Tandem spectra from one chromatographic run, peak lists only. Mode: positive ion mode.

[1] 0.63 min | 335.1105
123.0549;26|130.0645;39|137.0596;332|138.0634;341|191.0588;47|261.2166;22|335.1101;1000

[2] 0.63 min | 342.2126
89.0597;173|117.0911;57|135.1015;1000|342.2122;199

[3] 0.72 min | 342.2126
89.0599;136|117.0912;36|135.1016;1000|342.2123;169

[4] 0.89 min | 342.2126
89.0597;140|117.0910;58|135.1015;1000|342.2125;210

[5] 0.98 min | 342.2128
89.0599;113|135.1014;1000|147.0442;26|302.8671;25|342.2137;133

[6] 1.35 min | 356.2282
117.0911;216|131.1064;172|149.1174;1000|356.2275;158

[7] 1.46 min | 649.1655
98.9753;285|107.0491;315|116.9861;72|158.9966;1000|177.0071;377|215.0227;65|219.0178;265|233.0334;252|275.0439;363|335.0646;384|353.0758;434|441.1070;193|483.1173;147|497.1175;49

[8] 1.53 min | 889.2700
107.0493;260|170.9957;36|174.9918;43|193.0020;68|201.0071;38|219.0187;300|237.0287;149|277.0223;346|283.9714;40|295.0330;283|383.0648;1000|441.1072;148|459.0826;60|487.1116;189

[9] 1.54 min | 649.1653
98.9753;270|107.0492;310|116.9861;79|158.9966;1000|177.0071;361|215.0229;56|219.0177;339|233.0331;219|275.0438;345|335.0645;341|353.0757;472|441.1052;158|483.1157;146|497.1165;28

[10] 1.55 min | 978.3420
76.0218;197|107.0491;407|116.0164;39|130.0500;37|144.0112;60|162.0220;420|179.0485;1000|182.0633;65|233.0591;167|245.0596;35|285.0903;219|308.0905;296|339.1007;31|414.1327;373

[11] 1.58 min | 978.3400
76.0218;214|107.0491;378|116.0164;33|130.0499;40|144.0114;53|162.0220;396|179.0486;1000|182.0634;58|233.0592;184|285.0903;210|308.0907;252|339.1011;26|414.1328;320

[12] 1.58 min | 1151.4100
107.0493;336|156.8640;26|157.0467;41|203.0529;383|319.0999;1000|500.9921;26|587.1957;840|945.5220;29

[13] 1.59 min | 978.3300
76.0218;193|107.0492;381|116.0164;50|130.0499;33|144.0116;57|162.0221;349|179.0486;1000|182.0635;60|233.0589;155|285.0902;238|291.0639;29|308.0906;280|339.1025;28|414.1332;356

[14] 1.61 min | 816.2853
76.0218;166|107.0492;320|116.0163;30|130.0501;22|144.0115;50|162.0220;340|179.0486;1000|182.0636;79|233.0591;160|245.0591;22|285.0905;175|308.0912;291|414.1330;248

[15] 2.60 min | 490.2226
76.0217;61|116.0164;96|119.0852;38|144.0117;60|162.0223;257|179.0484;96|182.1541;62|183.1372;33|240.1396;221|240.1608;162|343.1689;1000|415.1894;52|472.2103;37|490.2299;61

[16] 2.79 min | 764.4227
83.0646;40|90.8745;41|91.9090;45|97.0646;40|111.0803;223|122.0412;41|123.0802;178|133.9805;45|139.0754;57|481.2939;82|666.2417;55|764.4232;1000

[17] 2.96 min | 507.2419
184.0734;179|240.1537;14|375.1966;118|507.2415;1000

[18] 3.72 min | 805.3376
213.0433;230|215.0595;233|219.0178;1000|237.0283;956|241.0745;155|341.0899;380|399.1833;167|415.1788;219|433.1899;165|459.2050;167|699.3057;360|717.3181;739|745.3127;828|759.3256;981

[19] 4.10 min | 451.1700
83.0491;215|117.0098;100|135.0210;66|165.0312;227|175.0152;229|275.0677;105|331.1305;1000|377.0919;312|377.7880;66|387.1918;242|395.1006;380|425.4079;66|433.1549;244|451.1656;421

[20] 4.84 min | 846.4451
109.0801;52|119.0856;1000|135.0802;327|140.1454;45|415.2110;296

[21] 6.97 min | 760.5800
86.0966;135|125.0000;54|184.0735;1000|185.0769;107|186.0777;21|603.5352;28

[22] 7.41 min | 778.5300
86.0966;180|107.0857;20|124.9998;37|139.8523;21|146.9817;129|184.0734;1000|303.2810;23|412.7203;27|417.1190;24|642.9205;24|743.0480;24

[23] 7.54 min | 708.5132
134.9820;23|327.0782;126|383.1410;268|439.2034;548|495.2661;1000|551.3288;403|596.4742;22|607.3915;387|663.4539;249

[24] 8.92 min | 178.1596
88.0216;59|91.0542;49|119.0493;117|129.9541;11|131.9743;27|149.9844;20|154.9415;16|172.9524;71|178.1591;1000

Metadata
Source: Cucumis melo
Acquired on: Q Exactive
Study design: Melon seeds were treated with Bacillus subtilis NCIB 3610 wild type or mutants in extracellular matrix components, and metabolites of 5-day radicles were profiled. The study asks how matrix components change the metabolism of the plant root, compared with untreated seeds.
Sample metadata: root section: mitad; extract: methanol; time: 5 days after seed treatment; treatment: Bacillus subtilis NCIB 3610 wild type; material: radicle section (root)
Title: Roots metabolome analysis bacteria
